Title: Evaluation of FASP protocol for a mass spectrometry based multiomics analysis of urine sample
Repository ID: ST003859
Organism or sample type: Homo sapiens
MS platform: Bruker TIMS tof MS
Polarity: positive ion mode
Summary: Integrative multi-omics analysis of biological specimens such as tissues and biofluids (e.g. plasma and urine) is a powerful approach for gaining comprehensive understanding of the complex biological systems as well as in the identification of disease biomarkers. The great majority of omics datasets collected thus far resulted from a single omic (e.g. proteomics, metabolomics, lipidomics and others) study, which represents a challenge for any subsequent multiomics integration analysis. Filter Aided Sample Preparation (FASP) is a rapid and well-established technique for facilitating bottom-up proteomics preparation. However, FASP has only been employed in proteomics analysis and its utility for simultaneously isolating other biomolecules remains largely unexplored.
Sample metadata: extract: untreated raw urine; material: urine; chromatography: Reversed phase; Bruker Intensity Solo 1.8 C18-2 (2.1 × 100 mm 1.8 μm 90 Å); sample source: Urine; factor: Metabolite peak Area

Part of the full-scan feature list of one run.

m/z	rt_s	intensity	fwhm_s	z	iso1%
494.559	1026	2.6e3	11	-	-
810.642	1026	1.8e3	125	-	-
787.593	1028	9.4e3	168	-	-
280.259	1028	1.7e3	6	1	24
473.338	1029	5.6e3	13	1	30
485.105	1029	4.6e3	9	1	49
226.948	1030	2.3e3	43	-	-
812.601	1030	5.6e3	140	-	-
789.607	1030	3.0e3	169	-	-
429.312	1031	7.6e3	13	1	33
342.264	1034	2.4e3	10	-	-
796.513	1035	2.1e3	90	-	-
341.261	1036	8.9e3	13	-	-
735.562	1036	2.4e3	87	-	-
297.236	1038	4.4e3	13	1	18
848.528	1039	3.6e3	86	-	-
753.577	1039	2.3e3	62	-	-
725.543	1042	1.8e3	113	-	-
663.456	1044	1.8e3	19	1	53
849.531	1045	2.1e3	54	-	-
762.581	1047	7.2e3	102	1	22
619.430	1047	3.4e3	20	-	-
795.056	1047	3.0e3	54	-	-
872.526	1047	2.4e3	69	1	62
757.544	1047	1.9e3	70	-	-
809.103	1047	2.3e3	13	-	-
768.576	1047	1.9e3	84	1	46
836.657	1048	3.1e3	91	-	-
807.623	1048	2.0e3	60	-	-
570.449	1050	2.2e3	18	-	-
819.560	1050	1.8e3	29	-	-
835.654	1050	5.8e3	103	-	-
808.064	1050	3.5e3	52	-	-
638.599	1050	2.7e3	13	-	-
766.561	1050	2.5e3	84	-	-
876.557	1050	2.0e3	74	-	-
779.592	1050	1.7e3	44	1	39
575.405	1051	6.0e3	17	1	31
809.640	1051	3.9e3	136	-	-
796.568	1051	3.2e3	50	-	-
820.569	1051	1.8e3	42	1	74
734.559	1051	5.1e3	108	-	-
782.049	1052	4.2e3	42	-	-
834.583	1053	4.4e3	79	-	-
483.026	1053	1.8e3	47	1	30
732.543	1054	3.7e3	80	-	-
792.539	1054	2.2e3	48	-	-
781.041	1054	1.8e3	47	-	-
531.379	1054	7.5e3	17	-	-
850.542	1054	4.9e3	66	-	-
754.525	1054	3.4e3	63	-	-
415.036	1056	6.4e3	10	1	26
851.545	1057	2.6e3	58	-	-
809.575	1058	9.1e3	92	-	-
794.048	1058	3.8e3	51	2	118
526.424	1058	3.2e3	16	-	-
807.056	1058	2.8e3	53	-	-
482.398	1058	2.6e3	18	1	47
835.588	1058	2.4e3	54	-	-
798.529	1058	3.0e3	53	-	-
830.555	1058	2.9e3	58	-	-
532.383	1058	2.6e3	19	-	-
522.590	1059	6.1e3	16	1	46
756.540	1059	4.0e3	62	-	-
793.041	1059	1.9e3	50	-	-
795.561	1060	4.2e3	58	-	-
400.306	1062	4.3e3	17	-	-
755.529	1062	1.7e3	56	-	-
796.064	1062	3.4e3	53	-	-
659.278	1062	2.7e3	7	1	41
833.638	1063	2.5e3	90	-	-
793.546	1065	4.0e3	57	-	-
311.251	1065	4.0e3	19	-	-
767.564	1065	1.8e3	36	-	-
378.329	1070	6.8e3	6	1	27
783.056	1075	4.0e3	55	-	-
278.241	1075	1.9e3	6	-	-
469.307	1076	1.8e3	7	1	34
265.249	1084	2.5e3	6	-	-
425.281	1084	2.1e3	7	1	35
666.630	1087	5.5e3	16	-	-
667.633	1090	2.4e3	19	-	-
677.472	1090	1.9e3	15	-	-
479.306	1091	1.9e3	6	1	46
575.097	1092	4.8e3	8	1	52
371.096	1092	4.5e3	7	1	29
589.420	1094	5.1e3	18	1	37
633.446	1094	2.9e3	17	1	41
527.384	1095	2.2e3	17	-	-
720.532	1095	1.9e3	40	-	-
719.528	1098	3.0e3	43	-	-
545.395	1099	6.8e3	18	1	35
550.621	1099	4.4e3	27	1	46
399.205	1100	4.2e3	7	-	-
496.414	1100	2.5e3	20	1	35
771.600	1100	1.8e3	41	1	75
501.369	1101	9.6e3	19	-	-
540.439	1102	2.8e3	14	-	-
480.357	1102	2.2e3	62	-	-
207.107	1103	1.8e3	17	-	-
369.292	1106	9.5e3	22	1	25
325.267	1107	2.8e3	14	1	25
502.372	1109	3.3e3	18	-	-
250.174	1110	1.8e3	23	-	-
369.346	1110	4.5e3	37	-	-
717.514	1110	2.0e3	39	-	-
391.219	1111	2.3e3	23	1	30
726.628	1111	1.9e3	24	-	-
709.622	1115	2.5e3	26	-	-
274.270	1115	4.4e3	161	-	-
295.222	1115	2.7e3	27	-	-
663.562	1117	2.8e3	31	-	-
444.404	1117	1.8e3	49	-	-
367.331	1117	1.7e3	22	-	-
406.247	1120	6.7e3	7	1	37
424.391	1120	4.1e3	161	-	-
46.065	1124	3.4e3	29	-	-
708.619	1125	3.7e3	30	-	-
487.458	1125	2.4e3	47	-	-
539.291	1125	2.4e3	8	1	36
546.394	1126	3.0e3	9	1	37
172.113	1127	4.6e3	8	1	11
393.201	1127	4.6e3	7	1	24
60.044	1127	2.7e3	13	-	-
455.122	1128	4.2e3	7	1	29
338.337	1130	8.4e3	13	1	22
384.342	1130	2.7e3	12	1	39
422.297	1130	2.2e3	11	-	-
657.217	1141	2.2e3	9	-	-
649.115	1142	5.2e3	9	1	66
628.185	1142	3.2e3	8	1	65
371.095	1142	2.4e3	7	1	40
656.216	1143	3.8e3	9	-	-
609.444	1148	3.0e3	26	-	-
284.291	1161	4.6e3	7	1	30
468.413	1164	2.9e3	36	-	-
450.357	1165	2.0e3	19	-	-
449.354	1168	7.1e3	16	-	-
413.131	1173	3.5e3	65	-	-
443.404	1175	7.7e3	168	-	-
929.212	1179	1.7e3	29	-	-
447.338	1182	3.4e3	38	-	-
599.441	1183	2.6e3	8	1	35
284.291	1186	1.8e3	12	1	23
855.194	1196	3.9e3	20	-	-
483.026	1196	4.8e3	30	-	-
856.195	1196	3.8e3	15	1	75
429.234	1199	3.0e3	10	-	-
391.278	1200	2.5e3	10	1	39
723.132	1203	4.6e3	8	1	48
702.203	1203	2.1e3	9	1	54
730.234	1203	1.8e3	11	1	64
453.327	1205	2.3e3	19	-	-
230.244	1210	2.5e3	118	-	-
217.101	1219	4.1e3	83	-	-
447.265	1219	3.4e3	71	-	-
301.071	1219	3.0e3	61	-	-
333.147	1220	2.1e3	66	-	-
517.363	1220	1.8e3	39	-	-
305.153	1223	3.7e3	85	-	-
685.425	1223	7.6e3	24	1	52
466.385	1225	4.1e3	122	-	-
289.121	1225	2.9e3	66	-	-
727.552	1225	2.9e3	47	-	-
464.300	1229	2.4e3	75	-	-
717.528	1230	2.0e3	28	-	-
245.096	1230	2.8e3	62	-	-
491.291	1230	2.2e3	60	-	-
463.296	1233	7.4e3	122	-	-
719.528	1233	3.8e3	72	-	-
772.603	1233	2.0e3	64	-	-
261.127	1235	7.1e3	66	-	-
733.563	1235	4.9e3	65	-	-
403.240	1235	4.9e3	92	-	-
304.295	1235	2.6e3	116	-	-
718.571	1236	1.7e3	45	-	-
420.274	1239	4.7e3	99	-	-
771.599	1240	4.0e3	75	-	-
441.291	1244	6.4e3	28	-	-
717.568	1244	3.1e3	63	-	-
331.219	1245	4.2e3	86	1	23
705.560	1246	6.5e3	70	-	-
720.531	1246	2.1e3	64	-	-
361.322	1249	4.1e3	8	1	16
442.294	1250	1.7e3	28	-	-
717.529	1251	2.1e3	5	1	46
726.541	1251	2.0e3	43	-	-
688.559	1253	4.0e3	50	1	30
725.537	1254	3.9e3	58	-	-
507.322	1256	3.0e3	62	-	-
741.531	1258	2.0e3	41	-	-
717.527	1259	1.8e3	7	-	-
265.958	1261	3.9e3	41	-	-
717.514	1262	2.3e3	27	-	-
270.974	1262	2.0e3	30	-	-
781.176	1264	7.1e3	10	-	-
782.176	1264	5.8e3	10	1	76
764.644	1264	2.0e3	5	-	-
797.150	1264	1.9e3	10	-	-
294.934	1266	9.4e3	2	-	-
850.541	1266	8.0e3	2	1	43
804.539	1266	7.5e3	3	1	48
446.881	1266	7.3e3	2	-	-
832.570	1266	6.9e3	3	1	48
835.653	1266	4.9e3	3	1	60
806.552	1266	4.3e3	3	1	68
848.526	1266	3.3e3	2	1	42
304.890	1266	3.2e3	2	-	-
756.539	1266	3.1e3	2	1	32
876.556	1266	3.0e3	2	1	51
38.963	1266	2.8e3	3	-	-
798.529	1266	2.2e3	3	1	42
918.527	1266	2.0e3	2	1	38
754.525	1266	2.0e3	3	1	51
833.637	1266	1.8e3	3	1	58
810.588	1266	6.8e3	5	1	57
306.890	1266	4.7e3	2	-	-
415.146	1266	4.0e3	3	1	22
413.130	1266	2.8e3	2	-	-
809.639	1266	2.2e3	5	1	53
357.142	1266	2.2e3	3	-	-
236.904	1266	2.1e3	2	-	-
788.601	1267	4.1e3	5	1	34
787.657	1267	3.1e3	4	1	50
478.322	1268	8.6e3	3	1	30
813.671	1268	5.9e3	4	1	56
399.763	1268	4.3e3	3	2	61
506.352	1268	3.3e3	3	1	27
734.558	1268	3.1e3	4	1	47
811.656	1268	2.5e3	4	1	67
732.543	1268	2.1e3	4	1	35
398.756	1268	2.0e3	3	2	42
785.641	1268	1.9e3	5	1	69
731.594	1268	1.9e3	4	1	40
757.611	1268	1.8e3	5	1	57
407.749	1268	1.8e3	8	2	52
72.936	1276	3.0e3	14	-	-
485.340	1278	2.7e3	78	-	-
210.965	1283	2.0e3	15	-	-
397.289	1283	2.7e3	73	-	-
283.171	1290	1.7e3	24	-	-
227.124	1292	1.8e3	36	-	-
61.039	1295	3.6e3	37	-	-
218.020	1302	3.0e3	49	-	-
174.031	1305	1.8e3	44	-	-
239.145	1307	2.2e3	56	-	-
220.036	1309	3.2e3	42	-	-
55.933	1314	3.8e3	21	-	-
202.997	1314	2.5e3	40	1	18
158.971	1318	3.0e3	49	1	17
217.102	1674	1.9e3	8	-	-
239.146	1732	1.9e3	6	-	-
45.033	1790	4.4e3	2	-	-
